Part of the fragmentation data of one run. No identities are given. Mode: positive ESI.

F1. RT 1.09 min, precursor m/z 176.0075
mass/charge	norm. int.
97.994	32
99.991	8
101.001	9
107.000	40
108.995	8
116.005	86
118.004	11
125.009	14
137.001	100
137.070	8
137.998	15
138.997	7
146.006	86
147.005	15

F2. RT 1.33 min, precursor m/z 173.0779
mass/charge	norm. int.
59.012	6
97.995	18
107.000	63
116.005	100
125.012	8
131.080	7
136.975	8
137.001	52
137.035	5
144.985	6
145.984	8
146.006	58
154.945	8
160.952	6

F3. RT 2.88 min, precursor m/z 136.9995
mass/charge	norm. int.
46.973	6
97.993	38
106.999	54
107.022	6
107.991	7
112.991	6
116.005	100
116.047	6
119.009	7
119.980	7
123.992	14
125.011	20
126.010	7
129.022	7

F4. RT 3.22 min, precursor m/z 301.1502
mass/charge	norm. int.
71.047	6
119.087	4
137.096	5
162.975	11
167.949	7
190.976	7
196.131	8
214.128	5
223.945	6
238.988	5
260.093	6
262.154	6
289.146	5
301.153	100

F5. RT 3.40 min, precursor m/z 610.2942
mass/charge	norm. int.
168.099	33
224.104	23
301.154	71
302.156	20
334.176	21
372.668	25
452.193	22
509.246	23
517.745	69
518.244	74
518.974	22
599.299	25
606.289	20
610.295	100

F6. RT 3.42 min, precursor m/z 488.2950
mass/charge	norm. int.
174.115	5
261.109	5
350.693	6
357.694	6
413.296	6
424.248	6
432.324	5
449.323	5
451.737	7
452.237	8
471.287	9
485.236	14
486.242	5
488.299	100

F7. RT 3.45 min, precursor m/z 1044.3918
mass/charge	norm. int.
482.274	10
942.463	12
946.418	11
958.438	10
959.430	11
960.450	9
964.439	62
965.441	35
966.442	31
967.447	9
1039.392	16
1040.374	11
1041.373	12
1044.398	100

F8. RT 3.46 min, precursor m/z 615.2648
mass/charge	norm. int.
136.066	8
140.106	22
150.090	10
168.103	12
208.093	10
228.001	13
230.000	9
334.179	11
436.240	14
520.757	8
600.270	9
612.804	8
613.307	100
615.269	30

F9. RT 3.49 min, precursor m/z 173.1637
mass/charge	norm. int.
80.078	4
91.055	6
100.075	5
117.103	14
118.103	4
130.160	35
131.161	5
132.002	9
140.033	6
150.018	4
156.142	9
156.181	4
159.076	7
173.164	100

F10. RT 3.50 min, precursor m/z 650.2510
mass/charge	norm. int.
208.093	23
228.001	15
229.998	16
334.178	19
349.659	19
492.655	16
548.698	16
556.702	67
557.203	26
557.699	64
558.204	46
558.701	29
641.258	15
650.255	100

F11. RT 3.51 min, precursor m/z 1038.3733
mass/charge	norm. int.
207.067	9
573.231	14
940.397	17
940.482	9
942.464	17
943.454	10
956.475	30
957.473	12
958.424	56
959.419	29
961.432	11
964.434	39
965.439	11
1038.379	100

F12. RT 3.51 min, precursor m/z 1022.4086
mass/charge	norm. int.
209.128	6
242.015	4
378.146	3
478.131	4
480.130	4
533.661	3
924.442	14
925.455	12
926.463	4
942.461	100
943.460	50
944.463	19
945.454	8
1005.506	6

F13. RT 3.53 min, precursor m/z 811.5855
mass/charge	norm. int.
136.080	5
172.116	4
179.149	4
201.134	4
300.109	4
373.199	5
447.163	4
468.683	5
570.795	4
622.283	6
633.268	6
809.439	4
809.572	5
811.590	100

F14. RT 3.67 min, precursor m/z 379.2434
mass/charge	norm. int.
109.103	16
179.049	10
193.116	10
199.085	10
203.072	10
221.122	16
301.136	10
304.138	10
304.223	10
344.949	10
367.698	11
370.091	10
377.232	55
379.244	100

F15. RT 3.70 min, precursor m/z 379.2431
mass/charge	norm. int.
77.109	10
90.981	14
157.110	10
164.118	10
175.108	10
200.077	10
215.081	10
247.128	10
255.778	10
283.204	15
300.099	10
345.244	10
377.228	28
379.244	100

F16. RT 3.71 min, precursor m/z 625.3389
mass/charge	norm. int.
109.100	14
133.102	16
222.224	34
223.228	26
252.230	27
393.236	13
438.253	15
464.201	13
485.285	20
579.331	14
607.329	13
622.425	35
623.270	19
625.344	100

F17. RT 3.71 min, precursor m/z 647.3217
mass/charge	norm. int.
159.082	18
283.173	13
334.244	12
415.267	11
435.299	24
603.291	11
628.353	12
629.301	12
630.388	13
639.377	12
645.260	13
645.385	16
645.419	17
647.328	100

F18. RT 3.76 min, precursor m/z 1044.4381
mass/charge	norm. int.
121.072	12
191.105	12
288.258	12
310.232	11
351.085	10
372.227	11
642.356	13
660.354	13
666.418	11
666.777	11
741.392	12
1025.473	15
1042.447	76
1044.451	100

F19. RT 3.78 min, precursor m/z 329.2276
mass/charge	norm. int.
144.033	7
151.078	8
239.134	10
270.241	16
275.150	11
291.224	8
307.226	57
307.729	26
309.711	8
316.223	16
316.729	10
326.197	9
327.189	10
329.230	100

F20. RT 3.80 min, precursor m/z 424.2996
mass/charge	norm. int.
125.044	10
223.151	15
253.165	12
254.086	11
282.164	14
283.227	11
294.166	13
295.175	12
310.233	14
319.256	10
384.676	10
421.243	12
422.259	11
424.303	100

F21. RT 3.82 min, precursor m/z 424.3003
mass/charge	norm. int.
126.051	9
168.061	9
169.069	15
211.078	7
253.163	24
270.161	10
285.151	7
289.206	7
294.169	60
343.126	14
421.231	16
422.251	13
422.323	8
424.301	100

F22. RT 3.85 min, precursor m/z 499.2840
mass/charge	norm. int.
258.804	7
278.209	8
291.142	8
309.349	8
343.133	8
355.133	12
358.254	7
361.179	8
424.326	7
433.130	8
451.150	9
456.235	7
497.284	9
499.287	100

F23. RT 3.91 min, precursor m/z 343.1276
mass/charge	norm. int.
177.039	39
181.204	40
183.052	35
232.108	35
261.214	38
265.143	48
278.205	55
281.192	35
282.278	100
299.167	76
301.159	55
308.266	36
318.179	54
326.321	36

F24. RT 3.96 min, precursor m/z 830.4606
mass/charge	norm. int.
452.220	3
470.210	3
513.295	3
646.346	6
652.350	3
692.360	3
708.349	3
709.356	3
713.393	5
714.387	3
731.411	3
749.260	3
827.437	3
830.466	100

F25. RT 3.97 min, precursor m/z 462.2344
mass/charge	norm. int.
136.059	14
264.198	9
285.244	11
337.112	16
355.128	9
373.128	18
391.142	16
396.150	19
414.163	16
415.164	21
424.222	10
455.128	10
460.324	19
462.238	100

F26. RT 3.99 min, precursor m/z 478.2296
mass/charge	norm. int.
223.203	4
351.135	4
353.085	5
369.140	4
387.154	5
406.155	4
410.160	4
413.124	5
414.122	6
431.133	4
432.129	5
475.259	4
475.364	4
478.232	100

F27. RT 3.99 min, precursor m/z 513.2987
mass/charge	norm. int.
263.125	9
278.207	28
357.148	16
358.149	18
384.168	7
387.152	7
429.144	16
431.129	7
447.158	7
465.161	8
466.162	7
469.149	7
511.327	10
513.303	100

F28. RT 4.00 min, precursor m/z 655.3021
mass/charge	norm. int.
336.148	8
343.130	99
344.131	26
344.166	6
345.131	6
357.147	100
358.151	24
359.147	9
361.142	6
379.719	6
405.261	6
537.174	6
588.363	7
605.271	6

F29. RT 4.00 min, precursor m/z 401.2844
mass/charge	norm. int.
157.101	4
227.108	4
228.160	4
239.194	4
242.173	9
282.230	4
306.072	4
357.144	7
358.150	7
359.141	4
360.147	5
368.314	10
381.249	5
401.288	100

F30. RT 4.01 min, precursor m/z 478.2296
mass/charge	norm. int.
319.156	2
352.127	2
369.145	3
370.138	2
371.136	4
387.146	4
398.128	2
410.169	2
412.123	7
424.163	2
429.184	6
437.134	3
446.188	3
478.234	100

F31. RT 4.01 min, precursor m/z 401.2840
mass/charge	norm. int.
173.133	3
242.177	6
243.131	3
273.226	3
299.224	2
336.138	3
357.145	3
358.151	14
367.259	2
368.307	5
369.325	3
398.142	3
399.242	3
401.287	100

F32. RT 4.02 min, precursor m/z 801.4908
mass/charge	norm. int.
160.087	4
176.113	4
178.099	4
357.139	5
463.131	4
464.240	7
509.188	5
685.278	5
687.426	4
763.283	4
795.478	4
799.416	4
799.499	6
801.494	100

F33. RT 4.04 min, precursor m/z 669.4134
mass/charge	norm. int.
357.146	53
358.151	10
359.146	4
669.418	100

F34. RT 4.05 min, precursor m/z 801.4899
mass/charge	norm. int.
109.064	11
133.106	6
157.083	6
224.104	6
325.103	7
345.096	7
355.979	6
445.246	7
468.283	6
482.165	7
763.308	6
785.012	7
799.498	8
801.498	100

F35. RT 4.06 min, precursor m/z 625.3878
mass/charge	norm. int.
185.022	1
214.113	1
216.127	1
310.234	1
313.182	2
331.193	1
338.269	1
375.194	1
513.261	1
597.321	1
622.314	1
622.400	1
623.383	1
625.392	100

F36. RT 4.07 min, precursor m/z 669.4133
mass/charge	norm. int.
338.268	4
339.273	3
357.146	88
358.148	20
359.143	4
375.155	4
669.417	100

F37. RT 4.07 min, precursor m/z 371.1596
mass/charge	norm. int.
121.100	5
153.995	6
173.060	5
181.174	5
255.231	6
327.201	7
335.254	16
335.767	5
344.261	5
346.213	11
353.168	5
369.154	9
369.212	6
371.162	100

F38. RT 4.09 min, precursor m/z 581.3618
mass/charge	norm. int.
142.085	1
156.074	2
186.081	1
194.207	1
199.093	1
200.173	1
203.148	1
215.089	1
230.113	2
233.133	2
243.150	1
329.199	1
372.076	1
581.366	100

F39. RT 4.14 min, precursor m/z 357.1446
mass/charge	norm. int.
131.151	3
133.097	5
134.098	3
140.142	11
165.093	4
186.023	3
227.126	7
228.129	4
314.187	5
315.185	4
334.040	4
345.263	4
355.148	3
357.147	100

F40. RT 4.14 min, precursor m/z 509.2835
mass/charge	norm. int.
140.069	11
232.079	6
311.081	6
346.239	19
357.145	7
378.265	16
430.143	8
443.289	10
451.154	8
465.164	6
475.316	11
506.317	12
507.305	11
509.287	100

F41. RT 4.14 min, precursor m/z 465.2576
mass/charge	norm. int.
365.148	16
383.162	17
385.290	16
401.170	27
419.178	24
437.189	12
439.237	13
440.157	19
441.167	15
442.190	15
458.160	26
462.300	14
463.276	61
465.262	100

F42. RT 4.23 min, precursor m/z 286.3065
mass/charge	norm. int.
103.078	8
173.157	10
191.879	9
199.796	7
211.093	9
223.155	7
229.098	7
241.189	7
246.898	7
266.146	6
268.315	7
284.253	11
284.294	13
286.310	100

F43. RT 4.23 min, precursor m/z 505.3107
mass/charge	norm. int.
346.240	14
365.135	10
378.267	9
381.122	14
381.187	11
422.146	10
426.133	10
439.174	10
440.156	21
441.154	10
458.161	20
462.164	15
503.360	10
505.314	100

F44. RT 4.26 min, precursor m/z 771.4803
mass/charge	norm. int.
365.145	5
371.158	5
383.157	4
398.112	7
401.164	5
407.233	4
417.143	6
437.180	5
440.151	5
444.206	6
465.175	4
750.321	4
750.376	5
771.486	100

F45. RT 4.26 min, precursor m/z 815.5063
mass/charge	norm. int.
166.131	6
283.154	5
371.164	6
413.125	6
424.134	5
477.144	6
489.332	5
733.348	7
771.304	7
777.312	6
792.451	6
812.582	5
813.552	6
815.511	100

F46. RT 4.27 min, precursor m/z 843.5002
mass/charge	norm. int.
207.105	1
244.169	1
371.166	2
458.300	1
493.315	9
494.310	3
494.340	4
495.470	1
604.395	1
667.481	1
791.532	1
839.610	1
841.483	2
843.507	100

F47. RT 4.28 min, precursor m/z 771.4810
mass/charge	norm. int.
357.148	4
365.140	4
371.158	8
383.157	4
401.158	6
405.267	5
419.183	4
729.305	4
747.308	6
748.304	7
750.321	3
765.314	7
769.434	3
771.487	100

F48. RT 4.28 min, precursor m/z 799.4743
mass/charge	norm. int.
54.005	1
101.059	1
178.961	1
371.161	1
405.263	2
424.159	1
449.286	5
450.290	2
451.310	1
621.447	1
783.452	1
788.378	1
797.484	1
799.481	100

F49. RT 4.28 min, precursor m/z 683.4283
mass/charge	norm. int.
199.099	1
238.085	1
268.110	1
338.259	1
357.145	13
358.148	1
361.234	2
371.161	17
372.170	4
373.165	1
597.319	1
605.340	1
681.378	2
683.432	100

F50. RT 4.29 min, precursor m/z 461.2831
mass/charge	norm. int.
381.113	6
385.290	9
397.114	9
399.131	9
422.141	17
435.149	12
438.153	8
440.156	38
441.160	9
456.170	6
458.166	17
458.266	6
459.333	7
461.287	100

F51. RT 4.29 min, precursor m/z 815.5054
mass/charge	norm. int.
161.137	6
183.111	7
271.152	8
369.180	6
469.204	6
490.464	6
499.304	6
720.335	6
748.309	8
749.287	14
766.314	8
776.638	6
797.001	7
815.511	100

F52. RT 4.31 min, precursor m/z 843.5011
mass/charge	norm. int.
173.102	4
186.134	4
349.246	4
371.160	8
405.268	4
493.314	15
494.315	5
619.890	4
661.391	6
676.629	4
799.296	4
840.518	4
841.501	9
843.506	100

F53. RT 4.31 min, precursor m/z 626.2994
mass/charge	norm. int.
111.047	2
187.145	2
236.268	2
275.208	2
287.153	4
287.197	2
372.168	2
411.239	2
507.350	2
585.380	2
623.167	2
623.375	7
624.377	3
626.305	100

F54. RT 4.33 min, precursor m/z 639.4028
mass/charge	norm. int.
136.066	1
185.025	1
199.085	2
245.094	1
259.138	1
262.122	1
287.148	1
313.183	1
349.172	2
371.168	2
553.293	1
554.304	1
614.670	1
639.409	100

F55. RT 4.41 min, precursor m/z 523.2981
mass/charge	norm. int.
155.030	5
383.159	6
401.164	8
419.178	4
461.172	4
462.173	5
479.180	6
479.269	4
520.344	8
521.123	7
521.227	5
521.315	59
521.341	73
523.304	100

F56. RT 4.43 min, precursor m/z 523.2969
mass/charge	norm. int.
461.176	3
521.346	100
523.304	21

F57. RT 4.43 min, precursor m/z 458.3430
mass/charge	norm. int.
133.087	14
156.077	10
165.090	10
195.107	7
209.116	9
247.204	9
262.149	13
315.180	100
316.185	29
317.200	8
373.181	8
441.323	57
442.325	26
458.347	16

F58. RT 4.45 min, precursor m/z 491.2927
mass/charge	norm. int.
111.041	1
153.049	1
169.046	2
213.071	1
260.082	2
365.148	2
379.173	2
383.155	1
384.158	1
401.169	1
406.167	1
419.174	2
431.278	1
491.299	100

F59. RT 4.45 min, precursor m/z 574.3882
mass/charge	norm. int.
147.082	15
170.076	17
183.120	16
233.190	20
277.214	18
302.287	15
365.152	17
371.164	16
507.328	79
540.362	21
571.348	18
571.420	43
572.418	19
574.395	100

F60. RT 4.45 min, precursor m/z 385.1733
mass/charge	norm. int.
121.068	7
121.107	8
149.128	7
207.200	8
271.152	9
283.252	7
309.267	9
331.255	8
353.294	7
359.149	7
363.063	7
382.721	8
383.134	8
385.179	100

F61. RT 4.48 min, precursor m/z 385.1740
mass/charge	norm. int.
109.062	6
150.092	8
169.102	5
171.119	6
185.140	5
224.168	5
225.158	5
233.153	6
270.249	4
273.251	6
349.303	5
369.316	5
383.320	7
385.178	100

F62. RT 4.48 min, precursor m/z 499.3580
mass/charge	norm. int.
133.086	13
165.091	13
209.121	13
305.245	34
359.205	100
360.212	19
415.187	16
433.191	23
456.218	21
459.128	19
485.348	53
497.262	41
497.312	14
499.359	36

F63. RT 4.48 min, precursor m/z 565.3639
mass/charge	norm. int.
155.067	5
171.069	4
186.086	5
366.297	4
425.225	4
439.148	4
464.182	4
523.291	6
527.138	5
531.262	5
562.355	4
562.404	11
563.356	43
565.369	100

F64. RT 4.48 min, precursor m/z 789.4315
mass/charge	norm. int.
151.115	12
167.046	12
240.117	12
244.121	12
253.154	13
360.115	13
371.162	16
372.171	17
402.155	12
419.277	22
667.404	100
668.407	35
693.381	13
789.443	52

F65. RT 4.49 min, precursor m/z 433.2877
mass/charge	norm. int.
146.077	4
292.129	3
293.135	3
333.170	9
344.673	3
357.157	4
366.299	3
367.307	7
385.193	7
428.286	4
430.394	4
431.273	3
431.777	3
433.293	100

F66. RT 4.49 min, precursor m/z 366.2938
mass/charge	norm. int.
106.082	5
113.074	5
167.994	4
180.180	6
234.153	6
275.853	4
286.308	5
307.258	9
324.323	4
327.201	8
328.199	6
329.183	5
349.273	4
366.299	100

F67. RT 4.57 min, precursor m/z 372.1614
mass/charge	norm. int.
128.072	10
151.154	10
159.082	11
159.974	10
232.120	11
263.154	11
287.740	9
293.095	11
343.114	9
347.215	10
369.322	17
370.129	10
370.295	10
372.166	100

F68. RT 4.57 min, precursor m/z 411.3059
mass/charge	norm. int.
121.064	13
125.061	8
179.182	8
207.044	8
211.174	8
271.154	72
272.151	14
305.251	8
367.149	8
371.161	100
372.167	19
397.289	9
397.319	9
408.276	8

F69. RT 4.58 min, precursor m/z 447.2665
mass/charge	norm. int.
111.045	4
139.047	2
171.062	4
188.061	3
337.156	4
365.143	5
366.296	8
367.303	8
371.160	9
372.163	2
383.156	4
401.167	7
419.173	3
447.271	100

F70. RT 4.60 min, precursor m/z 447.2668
mass/charge	norm. int.
335.137	2
365.147	1
366.298	9
367.300	4
368.303	1
371.159	4
372.158	1
383.152	2
398.241	1
401.174	2
416.248	1
442.194	1
445.298	2
447.272	100

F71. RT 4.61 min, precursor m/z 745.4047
mass/charge	norm. int.
126.067	8
248.057	7
275.162	10
348.299	8
385.176	36
526.229	7
623.375	100
624.382	29
625.383	12
626.385	7
708.448	10
742.474	11
743.386	9
743.494	12

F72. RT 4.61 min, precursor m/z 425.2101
mass/charge	norm. int.
150.068	6
259.020	6
271.154	9
281.139	7
385.065	10
385.179	75
386.183	10
387.175	6
387.270	9
388.289	8
410.236	7
411.320	6
423.300	6
425.214	100

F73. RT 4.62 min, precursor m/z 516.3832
mass/charge	norm. int.
121.068	28
133.086	25
253.148	27
359.204	59
360.207	25
411.125	27
436.166	46
456.169	29
472.183	40
473.180	30
491.166	42
499.365	100
500.365	42
516.391	87

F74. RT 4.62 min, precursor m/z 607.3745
mass/charge	norm. int.
119.085	10
135.093	14
138.089	13
200.101	11
386.194	11
522.351	12
536.331	17
547.754	11
560.048	12
571.426	20
604.564	11
605.359	26
605.417	31
607.380	100

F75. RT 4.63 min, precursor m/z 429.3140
mass/charge	norm. int.
171.061	3
185.137	2
271.152	3
305.983	2
311.298	2
331.211	2
336.673	2
376.131	2
385.182	9
386.184	5
387.189	2
411.312	2
426.220	2
429.319	100

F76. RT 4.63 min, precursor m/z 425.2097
mass/charge	norm. int.
271.147	10
315.177	9
327.153	6
349.173	11
365.196	7
385.179	100
386.183	15
387.176	7
388.226	6
391.239	6
411.308	9
422.279	6
422.348	5
425.213	70

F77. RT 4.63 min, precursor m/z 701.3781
mass/charge	norm. int.
363.197	8
366.288	8
371.166	16
372.169	8
385.179	8
514.585	8
579.348	100
580.352	37
580.423	9
581.365	24
646.784	6
651.961	7
698.445	7
701.386	78

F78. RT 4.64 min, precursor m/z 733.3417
mass/charge	norm. int.
193.097	9
273.231	8
371.162	83
372.165	25
373.166	9
385.177	100
386.187	29
390.303	19
392.310	14
559.290	9
645.221	9
655.472	9
722.409	9
731.430	20

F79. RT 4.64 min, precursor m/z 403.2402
mass/charge	norm. int.
139.004	73
158.018	66
184.991	43
255.086	45
293.280	50
307.140	45
335.203	54
337.119	42
357.364	44
361.238	58
363.197	100
363.303	42
385.209	49
390.193	46

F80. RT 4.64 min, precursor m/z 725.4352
mass/charge	norm. int.
270.320	5
273.146	3
363.188	4
371.167	5
373.154	4
376.255	3
385.178	100
386.182	25
387.176	10
388.187	12
397.185	4
403.183	5
403.219	4
725.444	59

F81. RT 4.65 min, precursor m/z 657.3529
mass/charge	norm. int.
157.061	3
242.227	3
366.295	4
374.122	4
385.178	11
521.138	4
535.323	49
536.327	29
538.326	3
633.156	3
653.418	4
654.418	4
655.354	5
657.360	100

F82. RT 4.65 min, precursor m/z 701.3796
mass/charge	norm. int.
357.150	18
363.196	28
371.157	20
372.168	11
385.177	9
397.221	9
428.215	8
579.347	85
580.349	33
697.415	10
697.449	11
698.388	11
699.414	12
701.386	100

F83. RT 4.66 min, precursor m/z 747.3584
mass/charge	norm. int.
184.090	5
205.154	5
385.176	100
386.181	22
387.177	7
403.250	8
406.239	6
427.215	5
466.354	5
623.370	45
624.373	6
673.058	5
745.415	17
747.369	39

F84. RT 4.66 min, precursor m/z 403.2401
mass/charge	norm. int.
136.124	13
149.101	12
235.092	12
312.291	12
320.784	18
325.664	15
363.194	34
365.151	13
381.721	12
384.229	14
400.288	14
400.802	13
401.145	23
403.244	100

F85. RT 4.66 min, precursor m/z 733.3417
mass/charge	norm. int.
366.304	10
371.160	42
372.166	10
385.178	100
386.177	20
387.132	13
387.173	11
390.289	10
391.184	9
392.315	13
403.175	10
716.473	9
731.371	19
733.348	82

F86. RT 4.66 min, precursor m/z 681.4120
mass/charge	norm. int.
151.083	5
200.123	6
270.307	5
271.330	7
284.331	5
347.167	6
366.301	7
579.345	5
676.273	5
677.480	7
678.486	10
679.428	7
679.477	6
681.419	100

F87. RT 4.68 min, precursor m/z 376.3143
mass/charge	norm. int.
105.069	6
142.031	7
149.128	5
150.141	6
151.005	7
151.093	5
203.104	5
259.241	6
326.311	6
341.277	7
348.243	5
374.299	9
374.342	8
376.317	100

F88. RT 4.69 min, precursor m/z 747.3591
mass/charge	norm. int.
374.302	67
375.307	12
376.317	78
377.320	12
378.266	11
385.178	100
386.181	27
392.310	23
393.312	18
399.190	11
424.252	11
623.371	46
624.384	11
747.364	55

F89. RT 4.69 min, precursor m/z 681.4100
mass/charge	norm. int.
227.073	47
275.271	47
296.327	52
343.222	46
357.149	50
385.177	100
478.168	51
545.195	50
603.341	56
677.466	54
678.393	56
678.470	75
679.407	84
679.895	54

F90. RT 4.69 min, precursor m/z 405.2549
mass/charge	norm. int.
180.183	13
206.027	11
228.025	11
239.152	11
269.919	13
316.246	15
320.211	13
331.084	13
363.222	12
364.197	16
376.305	13
379.771	11
383.749	14
403.245	100

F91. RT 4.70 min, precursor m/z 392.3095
mass/charge	norm. int.
164.106	1
192.137	1
220.166	2
221.174	5
236.161	1
238.170	1
250.179	2
262.178	11
263.180	2
276.196	2
347.315	1
374.304	3
375.309	1
392.313	100

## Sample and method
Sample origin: Cyanobacteria
MS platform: maXis
Preparation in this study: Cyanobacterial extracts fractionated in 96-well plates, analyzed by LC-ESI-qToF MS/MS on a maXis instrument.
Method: LC-ESI-qToF MS/MS, maXis
Project: Cyanobacteria
Repository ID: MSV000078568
